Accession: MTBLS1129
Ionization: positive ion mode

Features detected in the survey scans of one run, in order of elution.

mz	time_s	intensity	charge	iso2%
309.624	370	2.0e4	2	-
240.099	370	1.3e4	-	-
276.654	370	1.2e4	2	-
597.281	370	1.2e4	1	-
515.312	370	1.0e4	2	-
496.741	370	9.9e3	-	-
336.220	370	9.7e3	1	-
301.634	370	8.6e3	2	-
564.314	370	6.1e3	1	25
459.249	370	5.6e3	-	-
268.663	370	1.2e4	-	-
534.291	370	9.4e3	-	-
99.513	372	5.3e3	-	-
272.933	373	6.5e3	-	-
184.003	373	1.0e4	-	-
124.087	374	3.3e4	-	-
303.231	374	2.4e4	1	-
840.563	374	6.3e3	1	-
504.307	374	1.7e4	1	-
801.492	375	5.1e3	1	-
796.540	375	2.1e4	1	11
292.657	375	2.4e4	2	-
390.337	375	5.2e3	1	-
255.631	376	2.2e4	-	-
757.469	376	1.7e4	1	-
600.350	376	7.2e3	1	-
291.254	376	2.9e4	1	-
568.337	376	2.6e4	1	-
336.309	376	2.6e4	-	-
538.247	376	1.4e4	1	-
450.359	376	1.3e4	1	-
380.336	376	9.6e3	-	-
555.235	376	7.9e3	-	-
151.097	376	7.9e3	-	-
560.227	376	6.1e3	-	-
329.211	376	5.7e3	-	-
375.204	376	5.5e3	-	-
357.260	376	4.8e4	1	-
473.269	376	3.3e4	2	-
335.281	376	2.9e4	-	-
